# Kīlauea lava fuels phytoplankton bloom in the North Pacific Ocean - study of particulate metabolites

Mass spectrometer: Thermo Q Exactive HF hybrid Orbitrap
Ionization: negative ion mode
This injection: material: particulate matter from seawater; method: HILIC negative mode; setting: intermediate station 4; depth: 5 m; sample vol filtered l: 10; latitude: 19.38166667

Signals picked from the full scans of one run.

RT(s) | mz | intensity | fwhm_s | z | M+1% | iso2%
654 | 623.997 | 1.2e5 | 11 | - | - | -
654 | 461.992 | 1.2e5 | 9 | - | - | -
654 | 692.672 | 1.1e5 | 5 | - | - | -
654 | 91.966 | 1.1e5 | 12 | - | - | -
654 | 268.902 | 1.1e5 | 10 | - | - | -
654 | 463.989 | 1.0e5 | 9 | - | - | -
654 | 127.943 | 9.1e4 | 10 | - | - | -
654 | 337.022 | 8.7e4 | 5 | - | - | -
654 | 551.329 | 8.7e4 | 11 | - | - | -
654 | 160.061 | 8.5e4 | 4 | - | - | -
654 | 460.993 | 7.2e4 | 18 | - | - | -
655 | 210.932 | 3.6e5 | 7 | - | - | -
655 | 258.764 | 3.2e5 | 19 | - | - | -
655 | 288.910 | 3.0e5 | 5 | - | - | -
655 | 74.939 | 2.8e5 | 18 | - | - | -
655 | 836.010 | 2.5e5 | 9 | 1 | 60 | 96
655 | 499.658 | 2.3e5 | 7 | - | - | -
655 | 123.948 | 2.2e5 | 11 | - | - | -
655 | 696.000 | 2.1e5 | 7 | - | - | -
655 | 310.903 | 1.7e5 | 8 | - | - | -
655 | 330.482 | 1.6e5 | 7 | - | - | -
655 | 356.984 | 1.6e5 | 13 | - | - | -
655 | 328.485 | 1.5e5 | 10 | - | - | -
655 | 840.005 | 1.4e5 | 9 | - | - | -
655 | 696.666 | 1.4e5 | 7 | - | - | -
655 | 233.924 | 1.3e5 | 7 | - | - | -
655 | 106.922 | 1.1e5 | 10 | - | - | -
655 | 299.986 | 1.1e5 | 5 | - | - | -
655 | 436.488 | 1.1e5 | 4 | - | - | -
655 | 256.967 | 1.1e5 | 8 | - | - | -
655 | 287.912 | 1.0e5 | 5 | - | - | -
655 | 496.995 | 9.1e4 | 10 | - | - | -
655 | 357.982 | 8.8e4 | 11 | - | - | -
655 | 410.985 | 8.7e4 | 8 | - | - | -
655 | 500.989 | 8.1e4 | 6 | - | - | -
655 | 366.668 | 8.0e4 | 8 | - | - | -
655 | 516.991 | 7.8e4 | 9 | 3 | 107 | -
655 | 428.321 | 7.5e4 | 7 | - | - | -
656 | 694.003 | 2.7e5 | 7 | - | - | -
656 | 140.917 | 2.5e5 | 6 | - | - | -
656 | 498.992 | 2.5e5 | 8 | - | - | -
656 | 497.660 | 1.8e5 | 5 | - | - | -
656 | 329.484 | 1.7e5 | 11 | - | - | -
656 | 260.761 | 1.4e5 | 6 | - | - | -
656 | 108.919 | 1.2e5 | 10 | - | - | -
656 | 834.014 | 1.1e5 | 5 | - | - | -
656 | 199.970 | 9.6e4 | 12 | - | - | -
656 | 95.919 | 8.5e4 | 15 | - | - | -
656 | 595.499 | 7.8e4 | 5 | - | - | -
656 | 194.809 | 7.7e4 | 6 | - | - | -
656 | 96.927 | 6.1e4 | 20 | - | - | -
656 | 677.002 | 5.0e4 | 9 | - | - | -
657 | 130.916 | 2.9e5 | 7 | - | - | -
657 | 130.860 | 2.2e5 | 25 | - | - | -
657 | 128.515 | 1.8e5 | 4 | - | - | -
657 | 693.338 | 1.7e5 | 8 | - | - | -
657 | 695.334 | 1.7e5 | 9 | - | - | -
657 | 354.987 | 1.6e5 | 11 | - | - | -
657 | 93.922 | 1.6e5 | 11 | - | - | -
657 | 303.980 | 1.4e5 | 9 | - | - | -
657 | 659.999 | 1.3e5 | 6 | - | - | -
657 | 462.990 | 1.3e5 | 11 | - | - | -
657 | 227.740 | 1.2e5 | 15 | - | - | -
657 | 250.977 | 1.2e5 | 11 | - | - | -
657 | 234.922 | 1.1e5 | 7 | - | - | -
657 | 327.486 | 9.8e4 | 6 | - | - | -
657 | 658.002 | 8.3e4 | 6 | - | - | -
657 | 407.990 | 7.8e4 | 14 | - | - | -
657 | 435.489 | 7.7e4 | 11 | - | - | -
658 | 254.770 | 3.1e5 | 10 | - | - | -
658 | 694.668 | 2.7e5 | 6 | - | - | -
658 | 125.945 | 2.1e5 | 11 | - | - | -
658 | 838.673 | 2.1e5 | 7 | - | - | -
658 | 82.953 | 1.9e5 | 5 | - | - | -
658 | 515.993 | 1.8e5 | 9 | - | - | -
658 | 785.005 | 1.7e5 | 7 | - | - | -
658 | 355.985 | 1.6e5 | 7 | - | - | -
658 | 551.996 | 1.5e5 | 8 | - | - | -
658 | 489.493 | 1.4e5 | 6 | - | - | -
658 | 498.325 | 1.4e5 | 13 | - | - | -
658 | 676.335 | 9.3e4 | 7 | - | - | -
658 | 149.071 | 7.8e4 | 11 | - | - | -
658 | 339.019 | 6.1e4 | 8 | - | - | -
659 | 464.987 | 1.3e5 | 9 | - | - | -
659 | 301.141 | 1.2e5 | 7 | - | - | -
659 | 152.856 | 5.3e4 | 12 | - | - | -
660 | 345.131 | 2.4e5 | 6 | - | - | -
660 | 99.925 | 9.4e4 | 5 | - | - | -
660 | 129.018 | 6.7e4 | 5 | - | - | -
660 | 131.275 | 2.5e5 | 14 | - | - | -
660 | 130.504 | 2.5e5 | 14 | - | - | -
660 | 129.269 | 2.2e5 | 14 | - | - | -
660 | 133.281 | 1.1e5 | 19 | - | - | -
660 | 132.492 | 1.1e5 | 16 | - | - | -
660 | 130.061 | 8.1e4 | 3 | - | - | -
660 | 248.054 | 7.2e4 | 5 | - | - | -
661 | 184.894 | 2.6e5 | 6 | - | - | -
661 | 186.891 | 1.7e5 | 5 | - | - | -
661 | 84.008 | 8.2e4 | 32 | - | - | -
661 | 94.930 | 7.1e4 | 13 | - | - | -
662 | 169.833 | 3.4e5 | 4 | - | - | -
662 | 136.891 | 3.3e5 | 5 | - | - | -
662 | 167.836 | 2.9e5 | 4 | - | - | -
662 | 170.833 | 2.2e5 | 10 | - | - | -
662 | 171.831 | 1.8e5 | 3 | - | - | -
662 | 197.808 | 1.8e5 | 4 | - | - | -
662 | 122.951 | 1.8e5 | 33 | - | - | -
662 | 195.811 | 1.5e5 | 4 | - | - | -
662 | 135.894 | 1.3e5 | 5 | - | - | -
662 | 138.859 | 1.2e5 | 6 | - | - | -
662 | 72.992 | 5.0e4 | 5 | - | - | -
663 | 174.077 | 1.3e5 | 10 | - | - | -
663 | 172.830 | 1.2e5 | 4 | - | - | -
663 | 60.947 | 8.6e4 | 5 | - | - | -
663 | 242.885 | 4.5e4 | 6 | - | - | -
664 | 152.947 | 3.4e5 | 49 | - | - | -
664 | 166.927 | 2.8e5 | 52 | 1 | 15 | -
664 | 88.039 | 2.5e5 | 7 | - | - | -
664 | 151.950 | 1.7e5 | 30 | - | - | -
664 | 91.058 | 1.6e5 | 5 | - | - | -
664 | 168.836 | 1.1e5 | 12 | - | - | -
664 | 210.938 | 1.0e5 | 29 | - | - | -
664 | 259.014 | 3.8e4 | 5 | - | - | -
665 | 102.988 | 3.6e5 | 7 | - | - | -
665 | 71.013 | 3.0e5 | 8 | - | - | -
665 | 116.928 | 2.4e5 | 32 | - | - | -
665 | 224.919 | 1.3e5 | 23 | - | - | -
665 | 112.985 | 1.1e5 | 15 | - | - | -
665 | 153.948 | 7.7e4 | 22 | - | - | -
665 | 157.997 | 4.5e4 | 9 | - | - | -
665 | 76.964 | 3.5e4 | 5 | - | - | -
666 | 93.960 | 2.9e5 | 44 | - | - | -
666 | 167.012 | 6.8e4 | 9 | - | - | -
666 | 212.873 | 3.5e4 | 5 | - | - | -
667 | 60.983 | 3.1e5 | 7 | - | - | -
667 | 60.869 | 2.3e5 | 6 | - | - | -
667 | 142.916 | 1.8e5 | 45 | - | - | -
667 | 208.941 | 1.4e5 | 34 | - | - | -
667 | 107.035 | 1.4e5 | 5 | - | - | -
667 | 211.282 | 4.0e4 | 10 | - | - | -
668 | 155.058 | 3.4e5 | 10 | - | - | -
668 | 125.010 | 1.6e5 | 15 | - | - | -
668 | 96.953 | 1.1e5 | 30 | - | - | -
668 | 178.945 | 9.7e4 | 31 | - | - | -
668 | 240.871 | 5.0e4 | 5 | - | - | -
668 | 214.783 | 4.2e4 | 7 | - | - | -
668 | 117.091 | 3.8e4 | 9 | - | - | -
668 | 175.031 | 3.7e4 | 7 | - | - | -
669 | 79.956 | 3.0e5 | 17 | - | - | -
669 | 60.869 | 2.0e5 | 5 | - | - | -
669 | 95.975 | 1.6e5 | 7 | - | - | -
669 | 221.066 | 9.3e4 | 6 | - | - | -
669 | 256.096 | 6.2e4 | 9 | - | - | -
669 | 199.170 | 3.9e4 | 5 | - | - | -
669 | 88.003 | 3.5e4 | 11 | - | - | -
670 | 126.002 | 3.2e5 | 14 | - | - | -
670 | 114.935 | 2.1e5 | 11 | - | - | -
670 | 154.061 | 7.5e4 | 11 | - | - | -
670 | 114.901 | 7.0e4 | 20 | - | - | -
670 | 135.982 | 6.5e4 | 15 | - | - | -
670 | 125.006 | 5.8e4 | 7 | - | - | -
670 | 182.031 | 5.7e4 | 8 | - | - | -
670 | 126.011 | 5.4e4 | 12 | - | - | -
670 | 78.958 | 4.6e4 | 6 | - | - | -
670 | 239.113 | 3.5e4 | 10 | - | - | -
671 | 242.080 | 2.4e5 | 10 | - | - | -
671 | 318.096 | 1.1e5 | 7 | - | - | -
671 | 292.073 | 2.0e5 | 9 | - | - | -
671 | 171.006 | 1.8e5 | 9 | - | - | -
671 | 185.045 | 7.7e4 | 25 | - | - | -
671 | 197.022 | 4.8e4 | 4 | - | - | -
673 | 130.983 | 6.9e4 | 7 | - | - | -
673 | 211.939 | 6.4e4 | 15 | - | - | -
673 | 121.955 | 5.8e4 | 27 | - | - | -
674 | 107.035 | 2.0e5 | 9 | - | - | -
674 | 83.024 | 2.0e5 | 7 | - | - | -
674 | 109.040 | 1.2e5 | 4 | - | - | -
674 | 132.056 | 1.0e5 | 4 | - | - | -
674 | 145.051 | 9.5e4 | 9 | - | - | -
674 | 85.028 | 6.2e4 | 18 | - | - | -
674 | 154.945 | 5.4e4 | 9 | - | - | -
674 | 148.949 | 4.4e4 | 8 | - | - | -
675 | 60.974 | 5.6e4 | 17 | - | - | -
675 | 223.798 | 5.5e4 | 11 | - | - | -
676 | 138.019 | 5.9e4 | 40 | - | - | -
676 | 163.987 | 4.3e4 | 10 | - | - | -
677 | 214.081 | 1.9e5 | 54 | - | - | -
677 | 60.975 | 8.9e4 | 25 | - | - | -
677 | 161.979 | 5.3e4 | 20 | - | - | -
677 | 117.928 | 4.0e4 | 16 | - | - | -
678 | 180.812 | 1.3e5 | 29 | - | - | -
679 | 257.939 | 7.5e4 | 15 | - | - | -
679 | 199.170 | 5.5e4 | 7 | - | - | -
679 | 136.957 | 4.2e4 | 11 | - | - | -
680 | 60.983 | 2.9e5 | 8 | - | - | -
680 | 176.817 | 1.5e5 | 33 | - | - | -
680 | 170.937 | 6.7e4 | 32 | - | - | -
680 | 233.155 | 5.0e4 | 10 | - | - | -
680 | 239.113 | 4.3e4 | 12 | - | - | -
681 | 111.019 | 6.0e4 | 23 | - | - | -
681 | 140.965 | 5.9e4 | 19 | - | - | -
682 | 178.815 | 2.3e5 | 30 | - | - | -
682 | 171.831 | 1.1e5 | 7 | - | - | -
683 | 168.925 | 1.5e5 | 25 | - | - | -
683 | 60.967 | 8.0e4 | 22 | - | - | -
684 | 211.037 | 1.2e5 | 12 | - | - | -
684 | 259.041 | 1.2e5 | 7 | - | - | -
684 | 175.061 | 8.5e4 | 15 | - | - | -
684 | 162.976 | 5.8e4 | 20 | - | - | -
684 | 147.029 | 5.4e4 | 5 | - | - | -
685 | 114.935 | 2.9e5 | 17 | - | - | -
686 | 301.105 | 7.3e4 | 7 | - | - | -
686 | 138.032 | 6.6e4 | 11 | - | - | -
686 | 116.949 | 5.4e4 | 5 | - | - | -
686 | 135.894 | 4.1e4 | 5 | - | - | -
687 | 129.055 | 5.5e4 | 27 | - | - | -
687 | 127.896 | 1.3e5 | 35 | - | - | -
688 | 60.869 | 2.5e5 | 18 | - | - | -
688 | 101.023 | 9.5e4 | 11 | - | - | -
688 | 157.997 | 6.6e4 | 30 | - | - | -
688 | 137.940 | 6.0e4 | 24 | - | - | -
688 | 175.031 | 5.9e4 | 22 | - | - | -
688 | 98.024 | 5.4e4 | 27 | - | - | -
689 | 164.939 | 4.7e4 | 23 | - | - | -
689 | 146.024 | 3.7e4 | 5 | - | - | -
690 | 404.560 | 7.9e4 | 26 | - | - | -
691 | 78.966 | 6.8e4 | 47 | - | - | -
691 | 240.871 | 5.9e4 | 12 | - | - | -
691 | 189.077 | 5.8e4 | 8 | - | - | -
692 | 85.028 | 1.8e5 | 10 | - | - | -
692 | 209.942 | 8.0e4 | 32 | - | - | -
692 | 72.992 | 6.5e4 | 23 | - | - | -
692 | 157.050 | 4.4e4 | 17 | - | - | -
693 | 194.905 | 1.4e5 | 40 | - | - | -
693 | 180.942 | 6.7e4 | 36 | - | - | -
694 | 350.868 | 1.7e5 | 57 | - | - | -
694 | 127.050 | 7.3e4 | 9 | - | - | -
694 | 168.015 | 7.2e4 | 9 | - | - | -
694 | 114.901 | 5.8e4 | 7 | - | - | -
694 | 103.039 | 5.5e4 | 6 | - | - | -
695 | 284.268 | 7.2e4 | 35 | - | - | -
696 | 60.869 | 2.8e5 | 11 | - | - | -
696 | 241.012 | 1.4e5 | 9 | - | - | -
697 | 172.957 | 2.6e5 | 48 | - | - | -
697 | 208.934 | 2.2e5 | 17 | - | - | -
697 | 399.155 | 2.0e5 | 10 | - | - | -
697 | 96.976 | 1.8e5 | 55 | - | - | -
697 | 152.970 | 9.7e4 | 39 | - | - | -
697 | 61.009 | 6.4e4 | 11 | - | - | -
697 | 347.033 | 5.2e4 | 7 | - | - | -
698 | 435.074 | 3.5e5 | 7 | - | - | -
698 | 341.109 | 3.2e5 | 11 | - | - | -
698 | 375.119 | 3.0e5 | 9 | - | - | -
698 | 388.123 | 2.4e5 | 9 | - | - | -
698 | 289.042 | 1.9e5 | 12 | - | - | -
698 | 321.050 | 1.3e5 | 10 | - | - | -
698 | 325.019 | 1.2e5 | 7 | - | - | -
698 | 252.884 | 1.2e5 | 5 | - | - | -
698 | 159.066 | 1.1e5 | 12 | - | - | -
698 | 61.027 | 1.1e5 | 8 | - | - | -
698 | 411.096 | 9.2e4 | 11 | - | - | -
698 | 185.045 | 7.4e4 | 12 | - | - | -
699 | 95.979 | 2.9e5 | 74 | - | - | -
699 | 377.086 | 1.8e5 | 10 | - | - | -
699 | 170.996 | 1.2e5 | 38 | - | - | -
699 | 210.932 | 1.1e5 | 13 | - | - | -
699 | 355.154 | 8.3e4 | 10 | - | - | -
699 | 190.918 | 7.5e4 | 31 | - | - | -
699 | 390.120 | 6.9e4 | 8 | - | - | -
699 | 433.076 | 3.1e5 | 8 | - | - | -
699 | 280.104 | 2.1e5 | 8 | - | - | -
699 | 286.912 | 5.4e4 | 7 | - | - | -
699 | 391.097 | 5.2e4 | 6 | - | - | -
699 | 135.006 | 4.4e4 | 7 | - | - | -
700 | 106.040 | 3.6e5 | 4 | - | - | -
700 | 60.966 | 1.5e5 | 16 | - | - | -
700 | 254.882 | 1.1e5 | 20 | - | - | -
700 | 61.036 | 1.1e5 | 18 | - | - | -
700 | 145.050 | 9.6e4 | 7 | - | - | -
700 | 225.124 | 8.5e4 | 9 | - | - | -
700 | 152.926 | 7.4e4 | 57 | - | - | -
700 | 118.040 | 5.4e4 | 4 | - | - | -
701 | 61.017 | 1.8e5 | 19 | - | - | -
701 | 154.947 | 1.8e5 | 21 | - | - | -
701 | 243.135 | 1.3e5 | 10 | - | - | -
701 | 131.045 | 1.0e5 | 14 | - | - | -
701 | 239.113 | 4.6e4 | 8 | - | - | -
702 | 211.109 | 9.7e4 | 5 | - | - | -
702 | 168.836 | 6.8e4 | 16 | - | - | -
702 | 147.029 | 5.7e4 | 17 | - | - | -
702 | 111.008 | 5.3e4 | 6 | - | - | -
703 | 269.115 | 1.8e5 | 9 | - | - | -
703 | 353.085 | 1.7e5 | 8 | - | - | -
703 | 249.970 | 1.6e5 | 90 | - | - | -
703 | 270.066 | 7.7e4 | 45 | - | - | -
703 | 96.984 | 5.3e4 | 29 | - | - | -
703 | 222.970 | 4.4e4 | 5 | - | - | -
703 | 116.949 | 4.2e4 | 11 | - | - | -
704 | 77.968 | 9.0e4 | 45 | - | - | -
704 | 227.736 | 8.4e4 | 8 | - | - | -
705 | 134.960 | 2.6e5 | 58 | - | - | -
705 | 98.024 | 7.7e4 | 14 | - | - | -
705 | 220.054 | 6.3e4 | 10 | - | - | -
706 | 60.869 | 3.1e5 | 5 | - | - | -
706 | 88.039 | 1.2e5 | 11 | - | - | -
706 | 112.998 | 5.2e4 | 7 | - | - | -
706 | 226.916 | 4.1e4 | 10 | - | - | -
707 | 114.901 | 7.2e4 | 10 | - | - | -
707 | 138.859 | 5.5e4 | 8 | - | - | -
708 | 211.939 | 4.5e4 | 9 | - | - | -
710 | 60.981 | 2.6e5 | 6 | - | - | -
710 | 117.091 | 4.9e4 | 9 | - | - | -
711 | 61.009 | 7.4e4 | 16 | - | - | -
711 | 103.039 | 7.4e4 | 20 | - | - | -
711 | 157.000 | 6.7e4 | 68 | - | - | -
712 | 404.560 | 7.0e4 | 9 | - | - | -
712 | 84.008 | 6.0e4 | 42 | - | - | -
712 | 167.836 | 5.7e4 | 7 | - | - | -
713 | 222.930 | 7.4e4 | 28 | - | - | -
714 | 237.125 | 1.7e5 | 95 | - | - | -
714 | 135.982 | 1.1e5 | 28 | - | - | -
714 | 212.873 | 5.8e4 | 14 | - | - | -
715 | 227.739 | 1.1e5 | 38 | - | - | -
715 | 138.019 | 6.8e4 | 43 | - | - | -
715 | 128.900 | 6.6e4 | 14 | - | - | -
715 | 76.997 | 6.2e4 | 18 | - | - | -
716 | 107.035 | 2.5e5 | 5 | - | - | -
716 | 118.040 | 7.5e4 | 12 | - | - | -
717 | 270.066 | 1.1e5 | 11 | - | - | -
718 | 147.029 | 5.8e4 | 13 | - | - | -
719 | 164.939 | 7.8e4 | 27 | - | - | -
719 | 104.034 | 6.7e4 | 7 | - | - | -
719 | 223.798 | 6.6e4 | 12 | - | - | -
720 | 185.045 | 6.0e4 | 6 | - | - | -
720 | 146.045 | 1.0e5 | 6 | - | - | -
720 | 195.051 | 6.4e4 | 8 | - | - | -
721 | 60.957 | 1.6e5 | 25 | - | - | -
721 | 124.006 | 6.0e4 | 12 | - | - | -
721 | 168.916 | 5.7e4 | 4 | - | - | -
721 | 156.996 | 4.1e4 | 8 | - | - | -
722 | 157.123 | 2.5e5 | 206 | - | - | -
722 | 112.998 | 6.6e4 | 21 | - | - | -
722 | 170.833 | 6.1e4 | 9 | - | - | -
723 | 174.889 | 3.1e5 | 8 | - | - | -
723 | 93.960 | 2.0e5 | 44 | - | - | -
723 | 61.036 | 1.2e5 | 22 | - | - | -
723 | 157.997 | 7.6e4 | 49 | - | - | -
724 | 228.070 | 8.7e4 | 95 | - | - | -
724 | 259.014 | 7.0e4 | 8 | - | - | -
725 | 114.935 | 2.6e5 | 13 | - | - | -
725 | 210.059 | 1.5e5 | 42 | - | - | -
725 | 61.009 | 1.1e5 | 7 | - | - | -
725 | 87.008 | 7.2e4 | 41 | - | - | -
726 | 214.048 | 1.7e5 | 10 | - | - | -
726 | 109.040 | 9.7e4 | 7 | - | - | -
726 | 117.928 | 7.2e4 | 11 | - | - | -
727 | 87.044 | 1.6e5 | 66 | - | - | -
727 | 117.018 | 7.4e4 | 32 | - | - | -
728 | 107.035 | 1.3e5 | 13 | - | - | -
728 | 132.056 | 8.1e4 | 13 | - | - | -
728 | 199.170 | 7.1e4 | 25 | - | - | -
728 | 117.091 | 6.1e4 | 5 | - | - | -
728 | 76.997 | 5.7e4 | 7 | - | - | -
729 | 223.798 | 4.1e4 | 7 | - | - | -
731 | 60.869 | 3.0e5 | 7 | - | - | -
731 | 60.974 | 1.0e5 | 36 | - | - | -
731 | 350.045 | 7.0e4 | 7 | - | - | -
731 | 98.024 | 6.6e4 | 29 | - | - | -
732 | 139.032 | 1.6e5 | 11 | - | - | -
732 | 103.039 | 5.8e4 | 8 | - | - | -
733 | 391.022 | 1.7e5 | 14 | - | - | -
733 | 61.027 | 1.5e5 | 34 | - | - | -
733 | 95.957 | 6.6e4 | 30 | - | - | -
733 | 61.002 | 3.0e5 | 6 | - | - | -
733 | 227.741 | 1.1e5 | 20 | - | - | -
733 | 211.282 | 6.9e4 | 9 | - | - | -
733 | 175.061 | 5.6e4 | 6 | - | - | -
733 | 193.973 | 5.0e4 | 27 | - | - | -
734 | 156.000 | 2.5e5 | 179 | - | - | -
734 | 61.004 | 8.6e4 | 7 | - | - | -
734 | 174.088 | 8.5e4 | 6 | - | - | -
735 | 267.073 | 1.7e5 | 9 | - | - | -
735 | 118.040 | 6.8e4 | 7 | - | - | -
736 | 190.918 | 7.8e4 | 20 | - | - | -
736 | 224.919 | 7.7e4 | 7 | - | - | -
736 | 148.112 | 5.5e4 | 8 | - | - | -
736 | 175.031 | 5.0e4 | 7 | - | - | -
737 | 188.056 | 1.4e5 | 7 | - | - | -
737 | 136.891 | 8.0e4 | 12 | - | - | -
738 | 145.050 | 1.2e5 | 9 | - | - | -
738 | 61.017 | 1.2e5 | 25 | - | - | -
738 | 89.023 | 6.9e4 | 31 | - | - | -
739 | 60.979 | 8.4e4 | 12 | - | - | -
741 | 120.954 | 2.3e5 | 38 | - | - | -
741 | 85.028 | 6.9e4 | 19 | - | - | -
742 | 61.115 | 3.6e5 | 56 | - | - | -
742 | 60.869 | 3.5e5 | 17 | - | - | -
742 | 214.021 | 1.6e5 | 8 | - | - | -
742 | 205.989 | 1.2e5 | 8 | - | - | -
742 | 87.008 | 7.5e4 | 29 | - | - | -
